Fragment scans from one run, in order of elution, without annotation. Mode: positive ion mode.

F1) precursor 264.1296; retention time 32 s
131.0568|13
133.1025|3
140.1050|5
161.0530|3
182.1186|6
200.1280|62
201.1299|10
218.1312|7
228.1172|9
231.0110|4
237.0088|3
241.9932|4
246.1335|100
247.1362|10

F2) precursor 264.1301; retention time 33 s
86.0949|6
131.0570|11
132.1054|5
182.1191|10
200.1278|40
201.1319|5
218.1358|16
219.1407|6
228.1239|13
246.1339|100
247.1371|8

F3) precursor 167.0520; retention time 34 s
84.9599|19
89.0553|5
125.0465|9
125.9803|9
130.0119|4
143.9917|9
149.0583|6
151.0956|19
152.9580|5
154.0192|6
161.0163|4
162.0135|6
167.0559|100

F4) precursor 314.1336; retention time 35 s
131.0562|8
136.0729|17
148.0752|9
172.0812|11
210.9970|7
250.1029|27
258.9363|7
268.1163|8
278.1047|9
279.1127|7
280.1222|8
285.1715|8
296.1119|100
297.1156|11

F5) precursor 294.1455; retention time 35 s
138.0540|19
144.0653|32
162.0847|8
168.0636|14
186.0784|34
230.1396|42
248.1435|8
249.1612|9
250.1095|10
258.1321|30
264.0269|8
276.1079|41
276.1454|100
277.1458|11

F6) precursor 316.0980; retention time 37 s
83.0466|10
93.0502|11
121.1024|10
126.0986|10
136.0681|10
146.0464|10
165.0524|20
170.0094|10
250.1065|56
278.1005|17
296.1156|100
297.1177|25
314.1227|36
316.1016|91

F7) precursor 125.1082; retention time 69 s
84.9579|100
102.9436|6
102.9693|15
125.1063|19

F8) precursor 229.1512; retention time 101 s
137.1330|50
141.9610|43
145.9292|33
159.0069|54
166.0973|39
171.9639|50
181.9482|85
201.0270|52
204.9063|56
204.9731|37
207.0011|39
222.9064|37
229.1486|100

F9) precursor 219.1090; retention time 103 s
91.0598|20
105.0418|10
115.9520|15
130.0411|15
136.8560|15
169.0300|20
170.1214|14
173.0107|15
176.9274|16
179.9557|10
191.0527|14
200.2021|13
214.9380|10
217.1052|100

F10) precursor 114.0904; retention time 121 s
90.9465|32
96.0807|10
114.0906|100

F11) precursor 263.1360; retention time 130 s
132.1009|4
139.0895|3
156.0280|3
156.0595|4
161.0942|4
166.0975|3
177.0541|3
200.1354|4
201.0482|5
219.1117|3
245.0370|4
261.1308|100
263.1334|39

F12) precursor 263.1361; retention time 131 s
261.1305|100
263.1364|31

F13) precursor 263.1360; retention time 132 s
261.1306|100
263.1346|24

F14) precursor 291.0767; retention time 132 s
133.0209|18
136.0753|8
149.1003|8
177.0440|10
221.0679|8
222.0174|14
225.0331|9
248.0826|11
256.7888|8
279.0475|9
287.9610|11
289.0029|13
289.0882|100
291.0777|77

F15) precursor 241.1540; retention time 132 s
89.0591|100
90.0619|54
131.0732|11
133.0851|38
134.0873|44
135.0865|9
172.0397|11
177.1105|17
178.1140|20
181.0631|10
196.1254|30
207.0006|14
239.1492|48
241.1544|15

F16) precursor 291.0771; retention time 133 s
123.0921|5
130.0678|6
143.1120|4
147.0927|4
155.0723|4
188.0724|5
221.0775|8
231.0893|5
259.8643|5
262.0343|4
267.0788|4
269.0476|5
289.0887|100
291.0782|51

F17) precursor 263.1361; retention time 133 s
86.0961|4
150.0649|3
261.1316|100

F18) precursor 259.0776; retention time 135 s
84.0778|36
90.0583|40
98.0607|26
127.0590|22
136.0587|36
187.0525|76
188.0723|100
198.1308|26
210.0008|25
211.0079|28
237.1314|42
252.9390|31

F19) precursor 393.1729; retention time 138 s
178.0704|9
210.1056|8
229.1588|10
230.1452|28
237.0554|8
246.7730|10
305.1356|9
345.0444|12
349.0077|8
355.1826|15
357.1934|10
378.1372|10
391.1744|15
393.1724|100

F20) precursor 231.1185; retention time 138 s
109.0760|7
120.0133|7
131.9661|6
132.0953|10
173.0540|7
178.9866|6
193.9146|14
196.9621|6
201.0718|12
210.9543|11
231.1207|100

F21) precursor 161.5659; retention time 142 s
96.0442|7
100.9873|12
104.0317|8
112.0316|12
117.0361|8
118.9989|6
122.0387|11
126.0445|78
127.0482|21
135.0489|20
139.0516|100
143.0227|13
145.0856|9
148.0572|48

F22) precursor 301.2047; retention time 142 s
89.0590|23
133.0853|27
177.1121|12
239.1491|3
283.1748|100
284.1786|13

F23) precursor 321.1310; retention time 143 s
261.1312|8
319.1358|100
321.1335|10

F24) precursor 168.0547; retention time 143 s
84.9593|5
125.9862|5
126.0440|19
133.0160|3
133.0351|3
134.0234|4
139.0514|15
146.0254|4
148.0569|8
151.0197|5
155.0525|3
157.0763|3
163.0275|3
168.0541|100

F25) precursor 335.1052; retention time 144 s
142.9979|3
177.0413|5
209.0213|3
227.2001|3
233.0714|9
251.0751|3
275.1101|10
277.0953|8
333.1153|100
335.1030|51

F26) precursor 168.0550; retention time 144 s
84.9560|7
117.0419|7
120.9784|4
126.0445|21
137.0103|5
139.0515|7
140.0780|6
141.0472|4
143.9946|7
150.0554|4
151.0653|4
155.0454|5
163.0200|5
168.0545|100

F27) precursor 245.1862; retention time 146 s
84.0820|7
86.0945|100
131.0898|8
155.0574|11
170.0791|9
180.9885|5
185.0371|7
188.9763|5
199.1373|5
204.0105|8
211.0985|6
221.0557|5
228.0922|8
232.0509|5

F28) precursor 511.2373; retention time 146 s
110.0733|3
127.0767|4
129.1004|3
143.1287|4
167.0806|4
322.0254|4
343.0354|3
349.1862|16
379.1267|3
425.0474|3
493.8697|3
494.6715|3
509.1640|30
511.2373|100

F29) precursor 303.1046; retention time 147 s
133.0861|6
154.0690|6
163.0250|6
181.0490|7
199.1929|15
202.0480|6
227.1820|6
231.0815|6
249.0504|6
259.1112|6
278.0652|6
283.1743|7
283.9681|8
303.1053|100

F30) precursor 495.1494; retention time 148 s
85.0645|5
104.0503|5
211.0067|5
217.1154|7
239.0864|7
257.9644|6
313.1002|5
313.6896|7
337.0360|5
347.1711|6
375.1980|12
376.2134|9
437.0936|5
495.1470|100

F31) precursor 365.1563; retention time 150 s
182.0765|2
363.1618|64
365.1572|100

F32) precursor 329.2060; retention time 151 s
89.0592|98
90.0622|7
133.0856|100
134.0894|7
177.1116|38
178.1151|5
221.1380|9
239.1466|6
283.1762|7
327.2009|89
329.2069|4

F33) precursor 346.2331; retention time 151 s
89.0591|45
133.0855|48
134.0889|5
177.1118|22
221.1376|4
239.1481|4
283.1747|5
327.2003|100
328.2045|29
329.2056|5
344.2280|6

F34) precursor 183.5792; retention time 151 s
90.9693|4
100.9430|4
113.0377|4
119.0876|5
126.0461|4
139.0498|21
141.9555|5
145.0181|12
148.0567|10
149.0554|4
159.9704|4
161.0639|100
163.0292|12
181.0363|5

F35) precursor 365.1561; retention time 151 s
305.1559|7
363.1619|100
365.1567|45

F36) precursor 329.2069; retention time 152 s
87.0430|3
89.0591|94
90.0625|8
133.0854|100
134.0883|7
177.1117|36
178.1147|4
221.1375|6
239.1485|8
283.1746|6
327.2012|85
329.2049|4

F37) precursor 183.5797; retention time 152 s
98.0134|3
110.0712|4
116.9833|3
123.0823|5
126.0428|19
139.0513|37
145.0168|4
148.0550|9
161.0649|100
162.0662|5
163.0274|17
174.0716|4
181.0402|6
182.0504|4

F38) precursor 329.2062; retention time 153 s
87.0429|3
89.0592|92
90.0626|3
133.0851|100
134.0890|12
177.1112|47
178.1161|7
195.1223|3
221.1371|10
222.1408|3
239.1489|12
283.1740|10
327.2013|87
329.2034|5

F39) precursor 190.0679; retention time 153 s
113.0359|3
125.9946|3
126.0443|4
126.9678|6
139.0515|23
145.0219|4
146.0431|5
147.1142|3
148.0581|8
158.0305|5
161.0657|27
167.9778|6
190.0680|100

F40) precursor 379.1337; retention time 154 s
163.0253|5
182.1188|5
235.1035|4
255.1804|5
277.0941|7
301.1333|4
319.1360|25
327.6649|6
331.1370|4
362.0446|5
376.0844|4
377.1439|100
377.2199|5
379.1328|48

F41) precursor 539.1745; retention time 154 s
142.9400|4
170.0878|4
210.9017|4
239.0923|4
246.1866|5
256.0856|5
256.9808|4
297.0491|5
362.3933|5
419.2257|23
425.2928|4
469.0110|4
537.1562|9
539.1758|100

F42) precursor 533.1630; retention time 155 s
122.0570|5
176.1043|5
233.0726|6
251.0752|5
297.0426|7
393.1957|5
402.1510|5
416.2288|5
433.2873|12
437.2369|100
438.2386|24
453.2071|10
492.0923|5
533.1556|18

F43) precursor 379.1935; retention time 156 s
77.0620|13
164.1028|10
224.1170|9
250.1224|10
261.1284|13
311.0733|10
314.8824|10
319.1361|9
323.1071|9
359.0070|9
369.0201|18
377.1403|24
377.2235|10
379.1941|100

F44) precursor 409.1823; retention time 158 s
407.1881|100
409.1828|49

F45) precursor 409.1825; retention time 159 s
407.1891|70
409.1830|100

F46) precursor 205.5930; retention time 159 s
89.0556|6
126.0411|13
133.0071|4
139.0517|34
145.0180|10
146.0117|4
148.0565|12
154.9583|5
161.0149|7
161.0641|55
163.0265|19
174.0790|5
183.0778|100
189.0445|16

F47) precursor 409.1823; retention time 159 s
349.1830|11
350.1860|3
407.1886|100
409.1843|27

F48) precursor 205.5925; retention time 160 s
120.0461|9
124.9902|7
126.0473|12
139.0522|46
145.0165|24
148.0579|10
161.0650|70
163.0287|39
163.0727|7
174.0791|11
181.0364|15
183.0767|100
189.0423|14
196.0860|7

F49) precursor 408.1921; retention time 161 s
349.1827|58
350.1877|10
408.1928|100

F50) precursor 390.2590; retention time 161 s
89.0587|35
133.0852|32
177.1121|21
221.1384|5
327.1999|3
371.2279|100
372.2310|22
373.2359|3
388.2536|17

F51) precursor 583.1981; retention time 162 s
108.0445|7
142.9320|9
160.1245|7
179.0452|11
265.1081|8
271.0355|16
311.1458|14
313.1587|10
407.9359|7
463.2495|11
464.2711|7
509.8563|8
580.6229|9
583.2009|100

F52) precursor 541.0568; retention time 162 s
156.0112|44
157.0139|4
271.0315|100
272.0320|13
273.0274|6

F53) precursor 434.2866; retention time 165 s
89.0591|32
133.0852|36
177.1118|20
221.1373|7
265.1642|3
327.2004|3
371.2278|3
415.2538|100
416.2571|23
417.2585|5
432.2809|32

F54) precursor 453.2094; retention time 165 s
451.2132|80
453.2111|100

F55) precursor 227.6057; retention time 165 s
126.0443|5
145.0170|24
160.0556|7
161.0651|28
163.0261|23
163.0617|7
174.0732|5
181.0386|7
182.0685|4
183.0768|65
189.0434|17
205.0897|100
207.0529|33
225.0646|4

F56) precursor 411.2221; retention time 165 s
87.0431|4
89.0589|100
131.0700|4
133.0850|91
177.1115|50
221.1356|8
283.1814|7
327.2019|8
371.2274|13

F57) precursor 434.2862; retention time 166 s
89.0590|39
133.0853|39
134.0891|3
177.1118|22
221.1385|8
227.1040|4
327.1999|3
371.2252|4
415.2534|100
416.2572|21
417.2594|5
432.2801|31

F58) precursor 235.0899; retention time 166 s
116.9614|9
138.0298|12
139.0308|13
147.0378|22
148.0410|12
148.0621|9
160.0443|35
160.9877|12
179.0002|19
181.0540|11
182.0580|12
205.0150|38
213.0788|9
235.0906|100

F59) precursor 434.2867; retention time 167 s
89.0591|28
133.0854|35
177.1119|19
221.1380|7
265.1642|3
371.2272|4
415.2537|100
416.2568|24
417.2587|5
432.2800|32

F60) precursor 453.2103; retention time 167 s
393.2099|10
451.2150|100
453.2118|22

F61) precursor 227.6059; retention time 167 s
126.0436|12
139.0489|15
148.0548|10
161.0640|52
163.0281|34
167.1054|11
181.0371|9
183.0779|82
189.0413|16
205.0901|100
207.0523|66
208.0928|11
209.0545|10
225.0710|9

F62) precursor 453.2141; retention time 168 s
393.2112|11
451.2144|100
453.2159|10

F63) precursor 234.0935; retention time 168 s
116.9612|5
126.0421|6
151.9405|6
152.0599|11
160.0427|6
161.0636|15
174.0706|6
177.0229|9
177.0449|8
181.0336|7
183.0795|22
205.0092|6
205.0905|36
234.0941|100

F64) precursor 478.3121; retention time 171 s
89.0589|33
133.0854|40
177.1117|22
221.1379|7
265.1635|4
415.2548|3
459.2799|100
460.2837|25
461.2859|5
476.3064|56

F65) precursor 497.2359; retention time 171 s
451.2156|3
495.2427|68
497.2356|100

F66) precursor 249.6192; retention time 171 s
89.0605|5
139.0508|12
145.0166|30
161.0645|30
162.0655|5
163.0279|26
174.0724|5
183.0808|25
189.0431|16
196.0871|13
205.0887|25
207.0537|30
227.1040|100
233.0703|39

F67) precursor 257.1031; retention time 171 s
138.0289|16
147.0391|51
160.0423|12
161.0464|14
179.0019|27
182.0573|29
183.0781|15
204.0726|21
205.0166|36
233.0686|12
235.0904|13
240.2005|12
249.0405|23
257.1042|100

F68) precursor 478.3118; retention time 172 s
89.0590|37
133.0854|41
134.0896|3
177.1118|23
221.1375|8
249.1170|4
265.1641|5
309.1904|3
415.2539|4
459.2799|100
460.2834|24
461.2852|5
476.3068|54

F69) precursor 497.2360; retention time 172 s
437.2405|5
495.2404|100
497.2363|86

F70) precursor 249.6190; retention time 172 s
89.0585|7
145.0171|20
148.0568|10
152.0599|18
161.0632|33
163.0262|15
181.0400|10
183.0785|32
189.0436|24
196.0860|16
205.0914|37
207.0546|41
227.1043|100
233.0683|36

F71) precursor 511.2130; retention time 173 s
147.9520|5
207.0631|8
226.0256|6
233.0661|8
235.1134|5
325.1982|5
366.7982|6
381.1192|5
407.1856|9
451.2190|11
472.1439|6
509.1394|5
509.2192|100
511.2087|85

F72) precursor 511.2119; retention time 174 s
86.0978|5
211.1354|4
233.0692|4
265.0948|4
317.0986|4
333.0949|5
363.1550|4
393.1070|4
409.1691|4
451.2117|8
489.1337|4
509.1653|6
509.2223|100
511.2163|84

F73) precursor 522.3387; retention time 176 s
89.0590|37
133.0854|41
177.1117|20
221.1379|7
265.1637|4
309.1897|3
459.2795|3
503.3059|100
504.3094|24
505.3118|5
520.3320|89
522.3398|4

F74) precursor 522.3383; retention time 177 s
89.0591|38
133.0854|40
177.1115|20
221.1382|8
265.1644|5
271.1295|3
309.1913|3
459.2805|3
503.3067|100
504.3094|24
505.3115|5
520.3329|93
522.3389|5

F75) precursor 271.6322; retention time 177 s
139.0508|14
145.0171|22
161.0653|28
163.0283|26
174.0729|13
183.0787|20
189.0431|26
196.0856|14
205.0918|13
207.0550|47
227.1052|37
233.0688|45
249.1176|100
251.0800|38

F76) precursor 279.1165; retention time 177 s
86.0954|25
120.0793|32
137.0351|17
138.0325|41
147.0386|18
148.0375|17
160.0472|45
160.9876|18
182.0566|22
204.0703|21
205.0154|18
247.0262|19
249.0401|39
279.1171|100

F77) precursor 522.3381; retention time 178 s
87.0433|4
89.0591|48
133.0854|48
134.0889|4
177.1117|22
221.1380|9
309.1881|3
459.2786|3
503.3065|100
504.3094|22
505.3120|6
520.3327|86
522.3394|5

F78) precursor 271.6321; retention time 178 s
89.0587|10
145.0172|14
161.0657|23
163.0282|45
183.0762|45
189.0421|30
205.0891|38
207.0560|38
218.0996|19
227.1037|46
233.0671|42
249.1160|100
251.0811|34
259.1034|9

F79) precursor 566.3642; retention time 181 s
89.0591|33
133.0857|36
134.0895|3
177.1118|14
221.1395|4
547.3320|64
548.3365|16
549.3389|4
564.3590|100
566.3638|6

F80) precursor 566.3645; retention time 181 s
89.0590|23
133.0853|27
177.1116|13
221.1379|5
265.1638|3
547.3322|67
548.3356|17
549.3380|5
564.3589|100
566.3637|7

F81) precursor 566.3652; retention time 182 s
89.0591|22
133.0853|25
177.1113|13
221.1380|5
547.3325|64
548.3354|18
549.3397|4
564.3588|100
566.3646|6

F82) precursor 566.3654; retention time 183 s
87.0434|3
89.0591|41
133.0854|37
177.1113|16
221.1378|4
265.1652|3
309.1909|4
547.3322|67
548.3363|19
549.3364|4
564.3595|100
566.3628|6

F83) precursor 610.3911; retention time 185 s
89.0589|25
133.0853|24
177.1116|10
221.1400|3
591.3586|48
592.3617|14
608.3856|100
610.3907|8

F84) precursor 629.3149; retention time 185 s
159.0931|1
204.0728|1
273.0704|2
315.1710|2
315.6615|1
326.0630|1
343.1147|2
345.9482|1
440.1048|1
525.3041|1
583.3077|2
611.3459|1
627.3193|34
629.3152|100

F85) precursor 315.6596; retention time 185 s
89.0591|10
144.0770|9
163.0266|13
183.0783|11
189.0429|11
207.0529|14
218.0981|10
233.0683|17
240.1120|10
251.0815|15
271.1313|14
277.0965|15
293.1441|40
315.6587|100

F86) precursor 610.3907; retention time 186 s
89.0590|21
133.0853|24
177.1115|10
221.1376|3
591.3587|46
592.3611|12
608.3851|100
610.3900|7

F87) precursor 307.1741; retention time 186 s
80.0588|8
89.0597|100
90.0610|16
121.9955|8
133.0854|79
144.0766|59
166.0910|70
177.1134|49
188.1020|19
191.0754|10
219.0781|15
221.1341|12
305.1583|18
307.1760|27

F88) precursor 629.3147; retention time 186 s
627.3195|55
629.3159|100

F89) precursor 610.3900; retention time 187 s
89.0590|20
133.0853|24
177.1118|10
591.3589|45
592.3620|13
608.3849|100
610.3900|6

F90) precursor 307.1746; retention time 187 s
89.0585|100
90.0624|7
133.0855|63
138.0908|9
144.0767|42
166.0899|81
173.0757|8
177.1120|45
188.0997|16
194.1534|8
219.1163|14
221.1363|23
242.9762|8
283.1733|14

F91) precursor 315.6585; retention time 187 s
89.0591|13
133.0831|8
174.0690|6
188.0996|6
189.0427|7
196.0801|7
207.0519|16
218.1006|6
233.0715|13
251.0814|13
271.1310|7
277.0978|12
293.1447|23
315.6587|100

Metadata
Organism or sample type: Homo sapiens
MS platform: maXis
Study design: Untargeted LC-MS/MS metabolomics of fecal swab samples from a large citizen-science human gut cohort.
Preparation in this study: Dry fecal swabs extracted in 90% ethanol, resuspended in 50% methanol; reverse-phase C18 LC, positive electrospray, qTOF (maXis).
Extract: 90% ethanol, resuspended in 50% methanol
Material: feces
Clinical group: unhealthy (not otherwise specified)
Project: AmericanGut3K dataset
MassIVE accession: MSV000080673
